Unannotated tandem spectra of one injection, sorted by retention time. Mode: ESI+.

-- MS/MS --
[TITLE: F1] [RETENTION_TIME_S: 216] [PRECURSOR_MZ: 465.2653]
mz	intensity
108.0485	43
125.0974	44
151.0412	49
152.0456	52
209.9891	43
251.0560	52
251.0876	45
265.1348	63
275.0641	50
281.1839	50
305.1259	42
309.1638	60
322.1863	48
351.2212	52
353.1971	50
380.1420	63
407.1933	76
427.0384	43
449.2560	59
462.2946	44
463.2520	100
463.3093	46

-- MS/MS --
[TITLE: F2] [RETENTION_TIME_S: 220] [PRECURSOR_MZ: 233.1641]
mz	intensity
103.0641	61
109.1032	89
112.9877	70
127.0123	69
133.1033	82
145.0941	91
147.0375	93
153.1224	39
156.0569	59
158.9992	80
173.0588	82
176.1115	87
180.1056	33
185.0506	44
190.0653	67
193.1008	100
205.0839	50
215.0691	76
215.1479	35
223.2025	43
231.0964	59
231.1388	91

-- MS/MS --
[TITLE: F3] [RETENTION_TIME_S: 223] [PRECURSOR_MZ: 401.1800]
mz	intensity
109.9809	32
113.1062	39
143.0495	44
179.0683	36
202.0601	42
207.1124	35
211.1241	36
220.0444	33
230.0691	33
239.0846	31
241.1445	32
244.1266	34
254.0829	31
297.1899	33
323.2233	41
335.0906	39
355.0999	33
357.1524	41
373.1517	33
381.1823	32
385.2109	50
399.1930	100

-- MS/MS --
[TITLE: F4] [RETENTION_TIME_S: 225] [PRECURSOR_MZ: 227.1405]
mz	intensity
103.0520	20
108.0630	24
121.0989	21
127.0798	29
135.1152	23
137.0187	25
145.1013	26
145.9656	23
155.1136	28
157.0803	21
162.0982	22
163.1082	21
180.1083	21
182.0608	29
182.1301	21
191.1368	31
193.0869	29
208.0873	34
209.1166	100
210.1233	38
225.1166	29
225.1375	21

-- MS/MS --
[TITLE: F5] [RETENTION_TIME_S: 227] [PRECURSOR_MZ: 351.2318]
mz	intensity
139.0714	22
155.1060	28
157.0926	27
161.0154	32
167.1150	24
173.1027	32
193.0784	23
195.1301	32
197.1308	24
207.1350	25
209.0844	30
210.0235	30
220.9812	26
263.1681	27
277.2199	28
289.1379	22
291.1515	31
333.0931	27
342.0842	28
349.1615	53
349.2015	100
349.2621	23

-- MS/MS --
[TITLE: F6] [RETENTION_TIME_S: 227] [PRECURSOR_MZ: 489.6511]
mz	intensity
117.0619	47
133.0861	81
155.0887	50
177.1078	46
184.0744	49
187.1163	50
212.1450	54
232.1289	45
265.1605	54
265.8155	51
287.1665	54
323.8456	100
324.8491	46
335.0734	60
338.1132	53
342.1983	51
371.2314	51
410.1216	46
474.6517	52
482.6673	52
483.9448	46
484.2798	54

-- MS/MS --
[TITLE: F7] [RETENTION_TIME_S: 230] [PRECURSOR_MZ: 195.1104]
mz	intensity
107.0723	73
124.9506	16
149.0642	58
151.1122	60
153.0608	67
154.9650	84
155.9674	76
161.0560	55
176.0690	100
177.1003	46

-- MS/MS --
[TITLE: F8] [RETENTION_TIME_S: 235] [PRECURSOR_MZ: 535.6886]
mz	intensity
152.0455	37
168.1070	42
177.1088	40
221.1361	53
227.1741	39
272.1638	40
315.1205	37
337.1553	37
377.2007	37
402.1453	37
416.1772	39
421.2103	57
429.6577	42
491.1691	37
519.5430	44
520.1465	40
533.2813	100
533.4012	49
533.4380	46
533.5438	45
533.6541	40
534.0725	47

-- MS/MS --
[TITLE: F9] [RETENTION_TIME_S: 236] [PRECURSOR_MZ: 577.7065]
mz	intensity
133.0890	68
137.1003	29
144.0796	30
155.1024	26
168.1072	42
177.1139	53
193.0843	34
205.1638	29
221.1361	72
243.1522	100
265.1676	28
309.1904	31
323.8604	24
352.0165	25
379.2194	27
448.1224	26
473.6602	27
548.6538	25
557.3724	35
558.2701	26
572.6799	27
576.1804	25

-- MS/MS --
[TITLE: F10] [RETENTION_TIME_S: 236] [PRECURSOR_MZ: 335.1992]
mz	intensity
109.0646	74
120.0915	71
126.0743	57
135.0482	69
155.1037	80
167.0869	72
187.1084	65
194.7998	66
199.0080	71
204.9871	52
243.0675	69
244.9949	54
249.1992	52
273.1039	52
273.1467	71
277.1641	52
278.1820	58
318.1379	57
318.8127	54
327.1421	66
333.1627	100
333.2017	71

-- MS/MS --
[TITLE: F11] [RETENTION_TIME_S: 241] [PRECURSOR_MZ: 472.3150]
mz	intensity
129.1042	21
133.0893	34
138.0314	21
155.1099	22
166.0901	23
177.1063	27
199.1245	22
221.1364	40
226.8052	22
258.1542	22
279.1085	24
279.8171	24
309.1497	100
311.1515	22
320.6839	24
359.0804	21
425.1548	22
427.1243	24
468.2738	21
469.1758	39
469.2553	25
470.2051	26

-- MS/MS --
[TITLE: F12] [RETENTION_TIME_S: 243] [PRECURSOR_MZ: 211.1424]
mz	intensity
81.0877	10
99.0452	64
113.0595	57
122.1017	87
125.0640	66
135.0827	90
135.1174	52
149.0589	89
150.0693	85
174.0729	100
193.1172	79
209.0873	61

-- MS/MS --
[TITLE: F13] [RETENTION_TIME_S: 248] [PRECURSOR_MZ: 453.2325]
mz	intensity
124.0844	27
131.0767	26
133.0882	24
147.0760	24
155.0986	27
166.0870	26
177.1120	68
199.1257	28
210.1159	23
221.2769	24
225.1092	24
229.1430	24
251.1473	29
300.1370	26
309.1644	34
319.0894	25
335.2007	28
371.2354	26
393.2224	30
418.1648	25
435.2819	24
451.2668	100

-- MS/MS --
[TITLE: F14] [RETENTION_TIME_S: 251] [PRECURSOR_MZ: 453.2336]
mz	intensity
176.0927	51
177.1082	40
231.9230	45
251.0402	42
263.1392	38
265.1348	35
267.0208	36
269.1845	35
283.1562	40
309.1771	36
315.1253	36
333.8892	37
351.2288	44
371.1512	32
377.1601	33
392.2102	36
432.8028	34
433.2590	33
437.1151	34
437.2149	39
437.3023	34
451.2690	100

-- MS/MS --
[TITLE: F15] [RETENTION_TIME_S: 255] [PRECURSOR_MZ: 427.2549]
mz	intensity
105.0719	12
118.0438	11
133.0898	13
148.0915	12
153.0559	13
177.1162	20
188.0760	11
191.0901	11
193.1561	13
235.1437	11
279.1023	13
325.1725	23
350.1557	12
367.2206	12
373.1363	12
383.8957	12
385.3749	16
407.2135	14
419.1547	11
422.4205	15
425.1423	11
425.2488	100

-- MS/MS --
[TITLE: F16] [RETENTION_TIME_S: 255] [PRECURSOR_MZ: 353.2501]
mz	intensity
176.1852	38
177.1295	50
199.0950	39
207.1382	32
223.1342	33
244.0675	42
252.1136	37
257.0670	33
260.8138	38
265.0734	34
266.0885	45
290.9550	45
295.2239	37
311.3380	36
319.2356	54
333.2061	33
334.1659	35
337.1958	33
350.1967	39
351.1358	38
351.1712	35
351.2142	100

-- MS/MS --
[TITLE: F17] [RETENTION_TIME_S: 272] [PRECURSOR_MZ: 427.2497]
mz	intensity
111.0752	45
123.0802	43
131.0609	55
143.1107	45
158.9616	44
174.1177	46
175.1486	46
177.1110	47
185.0480	50
191.9383	47
193.1257	44
221.1572	48
227.1294	45
295.2171	44
353.2048	45
364.1268	44
367.2092	68
369.1758	49
377.1913	47
385.1562	49
411.2402	63
425.2463	100

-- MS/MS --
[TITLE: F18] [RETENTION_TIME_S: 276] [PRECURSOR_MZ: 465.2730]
mz	intensity
133.0965	70
149.1348	70
150.0646	52
209.1538	53
223.0926	59
225.1005	52
249.1239	75
251.0846	65
293.1760	58
293.2509	59
297.1282	59
305.1320	81
328.1544	52
349.1846	100
353.1704	63
385.1953	52
407.2337	58
419.2322	58
449.2184	53
450.2313	58
462.1153	54
463.2643	91

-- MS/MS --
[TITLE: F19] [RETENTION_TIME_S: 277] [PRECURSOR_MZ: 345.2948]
mz	intensity
113.0957	63
127.1110	72
135.0806	55
136.1234	66
137.0654	68
145.1062	86
155.1063	58
176.9230	82
192.1176	68
200.0960	77
226.2198	75
227.0365	68
243.0396	80
248.0163	100
267.1057	58
300.1546	63
313.0999	63
317.1660	71
329.1934	82
330.2269	94
335.1526	77
343.1825	62

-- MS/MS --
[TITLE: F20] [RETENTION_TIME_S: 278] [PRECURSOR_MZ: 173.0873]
mz	intensity
89.1203	12
117.8472	68
131.0132	100
153.1274	73
158.0122	80
170.9133	93

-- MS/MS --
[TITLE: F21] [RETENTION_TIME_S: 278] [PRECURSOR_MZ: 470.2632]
mz	intensity
177.1084	62
199.0165	61
227.0365	57
238.1164	100
239.1370	72
241.0859	67
258.1564	66
261.1837	75
262.1559	88
290.1682	59
331.1715	76
359.1013	66
377.1606	57
378.2203	82
379.1458	86
449.2944	63
451.2454	71
453.2914	78
457.2513	59
461.6877	58
467.2385	62
468.2617	57

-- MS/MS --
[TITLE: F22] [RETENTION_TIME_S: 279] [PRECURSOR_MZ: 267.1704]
mz	intensity
97.0099	91
108.0444	70
108.0899	23
138.0573	82
155.1261	45
163.0370	20
181.1193	73
195.1248	73
209.1537	62
215.1713	61
219.0124	43
221.0877	100
233.1400	64
242.2180	73
265.1460	70
265.1804	55

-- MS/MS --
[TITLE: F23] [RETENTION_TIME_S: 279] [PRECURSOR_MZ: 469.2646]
mz	intensity
151.1147	49
184.0800	61
209.0904	59
229.0861	71
235.0583	55
238.8661	54
243.0302	49
249.1866	54
280.2704	59
285.1087	64
288.1342	51
340.1367	66
356.0830	74
381.9875	74
393.1885	58
418.1205	71
427.7421	63
451.3128	50
466.2594	86
467.1555	55
467.2486	72
467.3086	100

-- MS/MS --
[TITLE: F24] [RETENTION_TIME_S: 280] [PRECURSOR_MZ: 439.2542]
mz	intensity
97.1040	53
109.1040	75
126.0788	52
155.0691	49
185.1400	57
197.1063	54
219.1332	59
223.0952	58
283.1564	68
303.1997	52
310.1768	49
378.2394	56
380.2004	54
380.2935	66
384.1570	54
390.6867	54
395.2273	54
402.1972	59
421.2189	52
421.2842	52
437.2132	89
437.2455	100

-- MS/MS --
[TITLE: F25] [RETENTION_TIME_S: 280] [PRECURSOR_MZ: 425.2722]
mz	intensity
107.0847	52
123.0802	51
177.0527	58
217.0700	56
270.1684	51
275.1335	59
277.9166	63
279.2087	44
295.1931	56
296.1616	51
309.0738	57
322.2079	64
329.0959	48
334.1910	55
352.2181	57
364.2141	52
367.2206	58
382.9799	50
383.1669	51
400.1643	69
423.2437	100
423.2845	69

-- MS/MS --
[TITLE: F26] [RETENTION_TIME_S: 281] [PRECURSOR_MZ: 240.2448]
mz	intensity
95.0830	57
109.1040	87
161.0989	68
169.0761	72
187.0757	75
211.2079	74
221.1498	100
221.1824	72
225.8565	19
227.0604	53
233.0306	66

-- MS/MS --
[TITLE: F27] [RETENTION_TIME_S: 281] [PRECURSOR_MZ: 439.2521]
mz	intensity
167.0792	56
183.1039	59
194.1281	62
196.0934	65
219.1744	59
222.0949	82
230.0811	73
285.1692	66
343.2119	65
349.1398	48
353.1113	72
371.1208	61
377.1565	57
401.2678	49
408.1377	73
419.3013	51
423.2757	73
435.4401	51
436.2795	48
437.1028	48
437.1819	70
437.2540	100

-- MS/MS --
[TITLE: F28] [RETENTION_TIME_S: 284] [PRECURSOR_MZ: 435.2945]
mz	intensity
109.0998	29
159.1171	30
169.8195	29
170.1231	40
206.0911	38
216.1063	27
302.1229	32
312.1214	33
316.1247	31
334.2057	36
340.7423	36
341.2679	44
342.1949	30
373.2130	30
397.2117	28
413.2311	33
414.2512	32
415.2291	36
420.2308	29
433.2202	32
433.2570	100
433.3122	28

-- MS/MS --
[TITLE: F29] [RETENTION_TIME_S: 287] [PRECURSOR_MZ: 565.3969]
mz	intensity
144.0723	19
146.0978	18
192.1478	17
212.1284	27
213.8187	20
219.0799	16
219.1016	17
225.1212	18
278.1653	17
287.1686	17
364.0239	18
371.1474	62
372.0642	17
372.1654	32
375.1761	17
398.2315	19
423.7669	20
506.1778	19
521.3000	20
561.7309	25
562.3295	30
563.3491	100

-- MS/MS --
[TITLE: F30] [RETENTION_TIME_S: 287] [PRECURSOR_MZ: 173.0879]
mz	intensity
99.0432	94
111.0834	85
119.0838	79
130.0126	96
130.9697	55
131.9646	83
134.9856	98
141.9708	87
148.0696	100
158.0019	85
171.0691	98
171.1941	72

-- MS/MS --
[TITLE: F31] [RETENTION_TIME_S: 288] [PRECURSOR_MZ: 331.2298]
mz	intensity
97.1000	32
125.0938	56
141.1232	29
143.0993	32
165.1323	36
167.1176	33
171.1019	100
172.1015	30
173.1133	46
173.9968	32
175.0481	32
209.0874	37
221.0313	32
224.0952	52
241.1968	31
249.1990	31
250.2147	30
287.1316	34
295.1963	37
295.2271	42
306.1382	40
308.7587	50

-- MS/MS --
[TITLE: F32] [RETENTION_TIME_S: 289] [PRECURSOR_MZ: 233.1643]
mz	intensity
96.9922	68
121.9830	68
169.0579	23
187.9830	50
189.0514	100
190.0076	75
200.0423	63
213.1500	68
217.1079	83
224.1220	78
230.9814	47
231.0906	67

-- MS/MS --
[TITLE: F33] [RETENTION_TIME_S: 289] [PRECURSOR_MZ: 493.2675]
mz	intensity
102.0704	50
123.0845	27
125.0595	26
133.0927	31
153.0533	29
155.1110	31
331.2000	27
358.9764	28
371.2700	29
375.1568	28
393.2355	38
439.2562	25
447.2250	28
458.7114	26
461.2937	26
472.2833	27
473.3089	26
475.3101	26
491.2597	100
491.3041	30
491.3124	49
491.5176	26

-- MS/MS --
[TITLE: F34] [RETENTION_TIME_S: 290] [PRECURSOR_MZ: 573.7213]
mz	intensity
125.1085	70
146.0923	66
155.1086	54
163.0826	60
168.1147	64
193.0547	66
213.1180	60
221.1112	70
309.1867	59
377.1291	63
410.1339	61
434.1907	61
436.2042	55
489.7191	54
504.0338	67
528.9980	58
549.1707	59
555.3227	66
570.2922	61
571.2086	54
571.3067	81
571.3483	100

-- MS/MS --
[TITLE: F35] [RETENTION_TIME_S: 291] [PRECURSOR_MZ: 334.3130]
mz	intensity
82.0385	14
120.0849	29
121.0967	15
205.0838	15
206.0911	22
219.0976	21
234.0188	18
237.2233	20
239.0413	16
239.0936	15
280.2669	23
281.2406	16
287.1754	16
291.1850	23
293.6768	16
298.2736	19
304.2886	18
316.2839	100
317.1374	19
317.2893	55
318.2902	20
332.2621	18

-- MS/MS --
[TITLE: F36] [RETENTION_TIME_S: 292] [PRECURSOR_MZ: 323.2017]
mz	intensity
137.0606	63
151.0705	72
172.0806	54
187.0919	71
187.1572	68
191.1091	74
195.0997	77
197.1230	71
204.0648	95
207.1409	65
237.1129	54
259.2091	85
263.1263	58
267.1574	66
279.0954	62
283.1830	94
285.2900	57
288.1711	66
289.1821	71
321.1725	100
321.1975	60
321.2474	54

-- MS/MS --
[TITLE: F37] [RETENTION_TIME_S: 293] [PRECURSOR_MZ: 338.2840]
mz	intensity
112.9960	90
115.0552	69
133.0985	53
188.9665	61
210.1216	73
225.0972	61
235.0580	66
244.9976	51
276.2599	63
277.1670	51
279.1451	61
291.1006	69
296.1817	75
300.0645	64
304.9483	76
319.2067	54
321.1866	76
323.1906	100
331.6781	69
333.1222	46
335.7826	51
336.1838	88

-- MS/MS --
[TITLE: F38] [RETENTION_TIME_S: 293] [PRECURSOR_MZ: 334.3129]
mz	intensity
111.0834	89
167.0764	59
176.0212	60
191.1393	73
223.1041	73
231.1809	75
243.2191	65
256.1167	83
258.1143	75
272.1736	86
274.2854	78
279.2349	59
280.2667	62
292.0011	60
303.0780	86
306.1415	87
313.6771	60
316.2878	100
317.2877	81
323.1333	71
332.2873	60
332.3235	70

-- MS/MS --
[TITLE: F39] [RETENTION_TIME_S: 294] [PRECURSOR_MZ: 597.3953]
mz	intensity
102.0704	31
130.1056	29
192.9817	31
217.0844	37
225.0196	34
228.0658	39
267.1378	26
285.1487	40
289.1549	31
305.1778	31
337.2689	27
347.8317	37
360.2707	36
361.1892	29
434.2693	36
459.2698	31
503.3190	28
523.3647	26
532.3766	31
546.3666	28
579.2987	29
595.3499	100

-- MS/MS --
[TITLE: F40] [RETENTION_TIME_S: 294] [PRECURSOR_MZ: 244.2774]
mz	intensity
125.0639	100
149.0252	67
150.0838	61
165.0351	23
173.0190	85
174.1438	69
189.0650	90
199.0218	67
201.1104	95
201.9777	15
227.1321	80
229.0827	84
229.1611	64

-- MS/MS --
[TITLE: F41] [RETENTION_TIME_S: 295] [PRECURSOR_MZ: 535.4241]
mz	intensity
159.1146	78
182.0417	97
182.0900	67
195.1025	76
199.1033	84
215.1011	85
239.1152	69
251.1317	79
272.1738	73
277.1473	75
307.1628	70
318.0666	70
333.2205	69
337.2650	67
345.2202	100
351.3109	69
456.6765	70
479.3288	67
490.0893	82
515.3694	70
516.3276	75
528.3027	73

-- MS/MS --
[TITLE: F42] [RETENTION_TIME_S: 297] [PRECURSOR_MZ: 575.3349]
mz	intensity
120.0479	30
190.0488	29
219.0742	43
227.1272	46
259.9884	33
279.1953	31
350.1929	29
355.2085	31
387.2029	31
401.2156	71
417.2174	29
459.2745	32
461.2470	35
521.2686	31
539.2856	100
540.2950	33
543.3312	33
553.5402	34
557.2924	57
558.2833	31
573.2824	34
573.3220	35

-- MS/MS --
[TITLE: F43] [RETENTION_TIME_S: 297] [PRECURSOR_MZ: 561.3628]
mz	intensity
102.0685	63
127.0751	62
133.0895	57
191.0680	59
193.0565	62
220.1329	63
223.0241	74
266.8291	76
285.0784	68
287.1722	58
289.1721	58
294.2399	68
302.1367	76
310.1207	66
338.8495	79
391.2099	58
400.2637	66
425.2679	63
495.7006	75
513.2439	62
544.2852	100
559.3241	59

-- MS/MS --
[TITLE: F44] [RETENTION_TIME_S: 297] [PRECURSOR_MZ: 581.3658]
mz	intensity
207.1210	32
209.1393	32
233.1278	32
251.0876	39
265.1729	37
275.1466	32
299.8477	34
358.1777	37
379.1882	36
388.3575	34
399.3286	32
459.2574	42
481.9161	49
521.3062	32
565.3264	33
567.3723	43
571.3897	33
577.0933	32
578.3301	46
578.3896	37
579.3441	50
581.3594	100

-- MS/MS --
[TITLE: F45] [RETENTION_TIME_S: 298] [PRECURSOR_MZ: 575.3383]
mz	intensity
84.0151	66
135.1153	63
163.0397	56
177.1217	61
189.0572	65
213.9734	56
227.1312	62
228.1396	55
257.1598	65
261.1162	56
266.1472	57
329.2333	56
335.2184	74
349.1905	83
351.1772	60
370.2093	69
386.2391	60
397.2450	59
413.8752	73
449.2567	61
554.4633	100
555.3168	60

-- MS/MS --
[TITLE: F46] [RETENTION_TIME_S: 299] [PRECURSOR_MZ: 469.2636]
mz	intensity
136.1235	45
174.0312	39
177.0952	38
192.0019	43
281.1443	34
291.8045	38
298.2168	52
329.1575	45
354.9276	34
374.1291	39
393.2697	44
393.7099	44
409.1921	39
410.2717	39
421.1866	37
426.1717	50
432.1868	44
437.2780	45
454.2617	38
455.1347	39
467.2438	100
467.2838	39

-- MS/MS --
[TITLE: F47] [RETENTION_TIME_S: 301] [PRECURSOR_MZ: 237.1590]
mz	intensity
105.0372	69
120.0892	74
173.0112	25
184.1015	55
186.0535	60
195.1135	58
195.9094	49
197.1145	41
199.1257	100
227.7534	56
235.1588	19

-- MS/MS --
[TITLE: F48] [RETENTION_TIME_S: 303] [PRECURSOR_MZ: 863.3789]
mz	intensity
105.0821	22
116.0093	22
129.1089	21
145.0281	39
177.0561	100
179.0655	21
203.0484	21
203.1052	35
237.1253	25
249.0766	25
262.0977	23
347.1532	24
410.2067	21
457.2382	21
539.1484	22
613.3774	24
749.2028	30
776.4199	22
778.0789	28
803.2820	23
837.2616	27
846.8188	25

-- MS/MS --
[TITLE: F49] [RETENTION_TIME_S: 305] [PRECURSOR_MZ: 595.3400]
mz	intensity
123.0426	25
139.1162	33
186.0102	27
265.1252	27
269.1813	34
294.1580	37
299.0832	32
307.1978	27
351.1805	32
356.1543	38
356.2144	25
393.2081	28
408.6926	29
418.1895	27
448.2401	25
541.6605	41
557.2782	30
586.0967	30
592.0667	35
593.3316	45
593.3835	27
595.3434	100

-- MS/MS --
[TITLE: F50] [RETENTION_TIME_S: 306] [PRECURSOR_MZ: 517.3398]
mz	intensity
142.0728	77
148.9233	68
179.1374	80
189.1254	86
216.1854	65
243.1728	64
251.1223	67
299.2036	64
355.1185	76
356.6615	85
369.1260	64
383.2564	73
405.7650	64
434.9751	83
455.2700	77
456.9829	65
457.2467	80
484.2984	65
487.1816	79
496.5871	100
501.2768	65
515.2624	86

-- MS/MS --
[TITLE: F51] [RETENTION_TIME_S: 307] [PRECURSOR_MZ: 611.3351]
mz	intensity
97.0648	64
135.1221	60
183.1415	69
189.0925	67
193.8841	64
211.0979	61
216.7709	79
227.1262	60
256.2093	60
309.1992	64
417.1970	65
424.2505	60
452.1331	57
467.2284	64
522.2775	60
525.6850	58
559.7283	58
592.4443	71
593.3844	68
608.3406	63
609.2512	63
609.3121	100

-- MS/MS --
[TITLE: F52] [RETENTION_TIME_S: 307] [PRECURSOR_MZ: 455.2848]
mz	intensity
130.0671	65
130.9697	89
141.0948	68
143.1041	78
151.1097	76
155.1037	60
173.0976	100
200.1015	68
227.1292	83
237.0578	71
269.1288	71
278.1288	86
289.1856	63
325.0898	70
329.1823	79
371.2318	75
388.1456	83
395.2350	71
415.1427	62
425.1897	71
435.2821	68
453.0984	70

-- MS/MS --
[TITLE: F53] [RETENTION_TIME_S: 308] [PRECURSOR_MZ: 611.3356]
mz	intensity
102.0665	75
122.0799	79
131.0769	75
184.0963	62
227.1294	66
253.0562	62
280.1273	79
318.7522	65
343.1382	96
353.1974	62
365.2137	72
376.8166	71
379.3860	71
426.2043	71
481.2874	72
521.6778	72
565.2083	85
565.3219	74
586.6705	71
589.4840	96
601.7376	100
604.9688	76

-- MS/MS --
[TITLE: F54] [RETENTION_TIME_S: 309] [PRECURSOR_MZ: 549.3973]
mz	intensity
99.0433	23
111.0836	25
121.0665	27
151.1073	23
180.1030	22
200.0369	27
211.0894	27
236.1030	26
254.1432	22
286.1312	24
332.1898	27
349.2254	23
351.2105	26
351.2515	23
352.2630	28
431.2809	23
444.3179	28
470.1843	26
532.2856	28
532.3590	25
546.2697	31
547.3513	100

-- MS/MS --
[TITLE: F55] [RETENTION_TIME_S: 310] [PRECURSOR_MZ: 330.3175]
mz	intensity
109.1027	20
124.9261	13
141.1279	11
153.1026	13
181.8672	15
228.0810	13
257.3127	11
260.1745	16
264.2995	12
265.2645	11
273.2435	13
274.1571	15
293.2200	13
294.2807	100
295.2827	24
295.3366	12
299.0934	11
309.1436	12
311.1799	12
312.2893	41
313.2863	12
314.3086	11

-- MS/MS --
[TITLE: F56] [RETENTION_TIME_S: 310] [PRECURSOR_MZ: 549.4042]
mz	intensity
250.1645	20
271.1865	18
289.1518	20
298.1649	20
333.2351	18
353.2271	21
365.2021	17
392.2142	19
399.7224	18
406.2381	19
417.1198	29
421.1206	25
427.2376	22
455.2274	19
500.2835	28
511.4644	21
529.0029	19
531.3490	18
532.3173	20
535.3060	18
547.3195	29
547.3569	100

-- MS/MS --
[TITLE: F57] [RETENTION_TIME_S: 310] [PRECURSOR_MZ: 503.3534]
mz	intensity
169.0890	62
191.1808	60
239.1614	60
245.0671	60
250.9961	90
282.2829	63
286.2758	63
314.2274	76
317.1410	62
340.1218	74
353.2084	65
366.7973	71
419.2401	62
447.2000	76
469.3300	71
475.1552	68
477.2745	68
485.2902	66
495.3948	79
501.2321	72
501.2832	100
501.3221	66

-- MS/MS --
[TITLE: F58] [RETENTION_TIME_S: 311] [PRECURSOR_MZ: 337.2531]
mz	intensity
111.1128	63
136.0443	60
155.1086	54
158.1046	63
245.1224	69
263.0457	58
270.2892	72
282.1190	65
283.2835	38
293.1280	32
293.1689	43
295.1896	49
303.1164	82
307.1035	32
313.2123	58
321.0229	29
327.7072	26
328.7708	29
331.7328	32
331.8850	62
335.2148	100
335.2418	54

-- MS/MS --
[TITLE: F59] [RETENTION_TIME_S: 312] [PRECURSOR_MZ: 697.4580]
mz	intensity
99.8887	60
105.0352	62
109.0998	60
138.1391	74
275.1267	60
337.2066	67
375.2534	71
399.0860	71
405.2079	75
410.1623	79
443.2527	70
457.2721	60
536.3056	71
562.3444	81
600.3369	68
610.2122	63
644.3260	62
681.0337	75
683.3727	60
694.8710	71
695.3569	96
695.4234	100

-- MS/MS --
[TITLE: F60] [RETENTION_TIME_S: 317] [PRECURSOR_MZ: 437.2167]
mz	intensity
143.0686	32
195.0500	35
220.1568	26
263.2043	25
283.1198	28
289.0169	27
293.2137	28
303.1204	30
304.1572	28
340.2618	30
341.8160	34
342.1734	40
344.9620	26
384.8832	33
385.2112	25
416.1537	33
419.2285	27
421.1213	27
421.7504	27
424.0463	26
435.2249	53
435.2729	100

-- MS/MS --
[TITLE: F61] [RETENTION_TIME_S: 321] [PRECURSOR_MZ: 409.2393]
mz	intensity
132.9909	76
183.1121	88
239.1801	67
263.1524	83
282.1060	88
293.1385	76
318.2480	83
333.3553	71
337.2325	72
339.1245	72
356.6880	90
362.0867	76
365.1568	83
367.2551	100
377.1142	79
389.2249	95
390.2582	71
391.2968	72
392.2619	78
393.2306	67
407.2435	72
407.4909	71

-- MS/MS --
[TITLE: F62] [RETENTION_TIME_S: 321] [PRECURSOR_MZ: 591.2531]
mz	intensity
137.0609	100
143.0543	39
161.1268	31
171.1058	28
174.0699	31
201.0910	29
203.1069	49
245.0386	31
246.9926	29
247.0607	76
248.0680	82
273.1172	29
327.1598	65
335.1600	34
365.2025	39
372.6677	34
377.1065	52
441.2151	31
447.1289	29
478.1189	39
589.3087	41
589.3261	40

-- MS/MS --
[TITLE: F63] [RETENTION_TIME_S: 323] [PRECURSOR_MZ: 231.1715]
mz	intensity
105.0149	24
105.0863	30
111.0416	18
120.1264	26
133.0253	47
139.0757	30
158.0722	45
161.9640	44
170.0168	32
173.0376	20
185.0778	34
185.1211	58
189.9530	40
192.0294	33
196.0601	29
203.1322	45
211.1993	18
229.1645	20
229.2712	100

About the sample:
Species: Homo sapiens
MS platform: maXis
Extract: ethanol-water (1:1)
Material: skin swab
Method: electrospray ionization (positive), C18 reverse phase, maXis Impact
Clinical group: healthy
Title: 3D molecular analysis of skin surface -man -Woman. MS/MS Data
